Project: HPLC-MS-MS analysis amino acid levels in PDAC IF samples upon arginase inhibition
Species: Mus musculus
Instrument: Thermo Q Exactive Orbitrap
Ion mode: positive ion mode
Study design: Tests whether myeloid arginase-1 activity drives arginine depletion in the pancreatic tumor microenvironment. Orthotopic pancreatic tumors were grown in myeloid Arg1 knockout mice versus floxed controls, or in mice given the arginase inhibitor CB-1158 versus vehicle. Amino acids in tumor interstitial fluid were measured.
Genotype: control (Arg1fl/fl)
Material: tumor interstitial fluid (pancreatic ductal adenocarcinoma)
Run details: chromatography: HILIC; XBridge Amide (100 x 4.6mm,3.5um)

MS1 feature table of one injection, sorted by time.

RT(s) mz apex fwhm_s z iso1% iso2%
711 204.226 1.5e5 143 - - -
711 428.286 1.4e5 18 - - -
711 316.162 1.1e5 24 - - -
711 133.092 1.0e5 31 - - -
711 301.190 8.3e4 19 - - -
711 214.647 7.9e4 28 - - -
711 313.186 7.0e4 22 - - -
711 160.108 5.3e4 20 - - -
711 105.066 4.9e4 142 - - -
711 193.035 4.6e4 18 - - -
711 229.095 4.4e4 15 - - -
711 273.978 4.4e4 22 - - -
711 377.102 4.3e4 21 - - -
711 174.123 4.2e4 26 - - -
712 191.139 8.8e5 23 1 10 -
712 199.143 1.4e5 23 - - -
712 163.111 9.6e4 25 - - -
712 206.158 8.7e4 19 - - -
712 138.101 7.6e4 28 - - -
712 268.163 5.6e4 20 - - -
712 212.160 5.0e4 23 - - -
712 284.137 4.6e4 20 - - -
712 233.078 3.5e4 78 - - -
712 120.056 3.4e4 21 - - -
712 71.068 3.0e4 13 - - -
713 140.089 3.3e5 18 - - -
713 140.164 1.6e5 7 - - -
713 74.072 1.4e5 31 - - -
713 122.069 1.0e5 23 - - -
713 122.075 7.6e4 24 - - -
713 157.097 7.2e4 16 - - -
713 138.116 4.3e4 43 - - -
713 123.103 4.2e4 25 - - -
713 89.071 3.7e4 82 - - -
713 321.130 3.2e4 28 - - -
713 335.977 3.1e4 19 - - -
715 121.100 2.1e5 26 - - -
715 140.052 1.3e5 15 - - -
715 185.116 1.2e5 19 - - -
715 147.105 1.2e5 19 - - -
715 133.133 1.0e5 29 - - -
715 140.155 9.5e4 12 - - -
715 77.027 6.2e4 25 - - -
715 91.083 5.7e4 29 - - -
716 84.081 3.8e5 7 - - -
716 140.128 2.1e5 23 - - -
716 140.164 1.4e5 12 - - -
716 247.178 5.2e4 25 - - -
716 359.148 4.0e4 21 - - -
718 133.105 2.0e5 12 - - -
718 309.165 6.2e4 23 - - -
718 122.039 4.9e4 23 - - -
718 140.077 4.6e4 13 - - -
718 122.060 4.1e4 18 - - -
719 147.106 2.4e5 15 - - -
719 286.213 2.0e5 25 - - -
719 175.110 9.2e4 12 - - -
719 177.123 7.1e4 34 - - -
719 248.186 6.7e4 15 - - -
719 485.307 4.9e4 18 - - -
719 123.084 4.8e4 89 - - -
719 244.190 3.4e4 75 - - -
719 151.086 3.4e4 13 - - -
721 140.131 8.9e4 23 - - -
721 158.092 6.7e4 24 - - -
721 294.227 6.5e4 28 - - -
721 338.192 4.5e4 24 - - -
722 185.118 2.6e5 16 - - -
722 122.093 1.2e5 22 - - -
722 157.131 5.2e4 22 - - -
722 193.131 4.7e4 10 - - -
724 84.081 5.7e5 7 - - -
724 141.114 1.8e5 12 - - -
724 213.074 1.2e5 34 - - -
724 368.192 1.2e5 26 - - -
724 167.103 1.0e5 25 - - -
724 179.128 9.3e4 21 - - -
724 186.133 5.8e4 34 - - -
724 173.021 3.0e4 62 - - -
725 154.123 8.1e5 29 - - -
725 185.119 3.5e5 24 - - -
725 148.110 2.8e5 28 - - -
725 154.130 1.9e5 24 - - -
725 330.178 1.4e5 28 - - -
725 169.094 1.4e5 30 - - -
725 136.100 1.3e5 22 - - -
725 189.150 1.2e5 19 - - -
725 243.157 7.9e4 15 - - -
725 301.169 7.6e4 28 - - -
725 191.167 6.6e4 16 - - -
725 101.107 6.1e4 28 - - -
725 215.064 5.8e4 28 - - -
725 199.091 5.7e4 30 - - -
725 122.104 5.1e4 38 - - -
725 277.104 4.9e4 53 - - -
725 91.052 4.8e4 49 - - -
725 286.107 4.7e4 33 - - -
725 324.227 4.1e4 25 - - -
725 171.113 3.6e4 16 - - -
727 140.103 6.3e5 21 - - -
